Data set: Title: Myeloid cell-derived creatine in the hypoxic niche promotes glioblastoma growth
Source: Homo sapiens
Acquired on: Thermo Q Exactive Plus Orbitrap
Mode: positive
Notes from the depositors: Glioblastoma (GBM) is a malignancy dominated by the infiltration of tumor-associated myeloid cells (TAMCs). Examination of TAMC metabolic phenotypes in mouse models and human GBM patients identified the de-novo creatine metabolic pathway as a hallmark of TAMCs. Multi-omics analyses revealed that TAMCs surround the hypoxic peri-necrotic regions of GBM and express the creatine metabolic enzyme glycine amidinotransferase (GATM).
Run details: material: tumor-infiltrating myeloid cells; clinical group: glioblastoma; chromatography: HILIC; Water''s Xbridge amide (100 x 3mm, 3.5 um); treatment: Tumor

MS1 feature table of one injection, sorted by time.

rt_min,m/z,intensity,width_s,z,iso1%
3.55,87.0627,2.2e5,8,-,-
3.55,193.1434,2.1e5,10,-,-
3.55,87.1752,1.7e5,8,-,-
3.55,824.5536,1.4e5,6,-,-
3.55,98.0712,2.3e4,29,-,-
3.58,724.5264,2.5e5,8,-,-
3.58,231.0993,2.4e5,8,-,-
3.58,744.5887,2.2e5,10,1,73
3.58,215.1253,1.6e5,8,-,-
3.58,210.1699,1.5e5,10,-,-
3.58,772.5821,1.4e5,8,-,-
3.58,778.5346,1.3e5,8,-,-
3.58,823.5413,9.9e4,8,-,-
3.61,797.5271,2.4e5,8,-,-
3.61,198.0526,2.3e5,8,-,-
3.61,84.5085,2.0e5,8,-,-
3.61,755.5383,1.4e5,8,-,-
3.65,122.0712,3.3e4,42,-,-
3.68,83.0814,1.6e5,6,-,-
3.68,66.0340,1.1e5,228,-,-
3.68,127.0866,9.2e4,48,-,-
3.68,139.0865,5.3e4,21,-,-
3.68,447.3465,3.6e4,31,-,-
3.68,91.0516,3.6e4,10,-,-
3.71,316.3319,2.1e5,6,-,-
3.71,314.3415,6.7e4,10,-,-
3.71,166.0544,6.2e4,19,-,-
3.71,245.1150,3.7e4,106,-,-
3.71,225.1889,2.9e4,15,-,-
3.71,244.7867,2.8e4,13,-,-
3.74,703.5732,2.1e5,13,1,36
3.74,589.5047,1.5e5,9,1,25
3.74,308.2825,8.1e4,8,-,-
3.74,124.0586,4.8e4,218,-,-
3.74,371.0917,3.9e4,8,-,-
3.74,80.0369,3.9e4,188,-,-
3.74,169.0970,2.0e4,27,-,-
3.74,177.0883,2.0e4,68,-,-
3.77,186.8282,3.6e4,15,-,-
3.77,438.0461,3.1e4,9,-,-
3.77,230.1399,2.9e4,13,-,-
3.77,85.1519,1.4e4,7,-,-
3.80,234.9171,1.2e5,63,-,-
3.80,768.5360,1.2e5,15,1,65
3.80,809.5603,6.4e4,19,-,-
3.80,68.0495,2.5e4,11,-,-
3.84,603.5200,1.1e5,11,1,42
3.84,137.9435,4.4e4,37,-,-
3.84,154.8803,2.4e4,17,-,-
3.87,288.3009,2.5e5,10,-,-
3.87,83.0576,1.3e5,11,-,-
3.87,449.3487,2.9e4,27,-,-
3.87,210.1336,2.3e4,25,-,-
3.90,608.3851,2.0e5,6,-,-
3.90,585.3740,2.0e5,6,-,-
3.90,403.0816,1.6e5,6,-,-
3.90,554.2871,1.4e5,6,-,-
3.90,262.2013,1.0e5,17,-,-
3.90,788.5414,9.1e4,6,-,-
3.90,790.5567,8.4e4,6,-,-
3.90,288.2534,3.3e4,15,-,-
3.90,186.1124,3.3e4,27,-,-
3.90,141.1022,3.2e4,48,-,-
3.90,89.0706,3.0e4,13,-,-
3.90,239.9769,2.3e4,23,-,-
3.90,60.0576,2.2e4,46,-,-
3.93,432.2800,2.5e5,8,1,26
3.93,245.2335,2.3e5,23,1,18
3.93,625.2819,9.2e4,6,-,-
3.93,581.2562,8.9e4,6,-,-
3.93,257.2335,7.1e4,25,-,-
3.93,287.2441,6.2e4,9,-,-
3.93,83.0566,3.5e4,19,-,-
3.93,213.9344,3.0e4,27,-,-
3.93,376.9317,2.9e4,42,-,-
3.93,83.0515,2.8e4,31,-,-
3.93,180.9784,2.5e4,44,-,-
3.93,95.0560,2.3e4,27,-,-
3.93,92.0368,2.3e4,103,-,-
3.93,128.1069,2.1e4,52,-,-
3.93,200.0076,2.1e4,15,-,-
3.93,183.0245,1.9e4,12,-,-
3.96,344.2276,2.5e5,10,1,19
3.96,200.0229,2.2e5,37,-,-
3.96,199.0389,1.4e5,19,-,-
3.96,183.0614,1.2e5,37,-,-
3.96,150.0582,6.9e4,64,-,-
3.96,224.0880,6.6e4,19,-,-
3.96,278.9554,5.9e4,64,-,-
3.96,349.1832,5.1e4,10,-,-
3.96,242.0528,4.9e4,23,-,-
3.96,393.2097,4.3e4,10,-,-
3.96,138.0913,4.0e4,39,-,-
3.96,493.2041,2.9e4,8,-,-
3.96,180.0443,2.5e4,29,-,-
3.96,227.0695,2.3e4,41,-,-
3.96,185.0590,1.8e4,14,-,-
3.96,180.9874,1.5e4,19,-,-
4.00,305.1569,1.4e5,14,-,-
4.00,272.1857,9.4e4,12,-,-
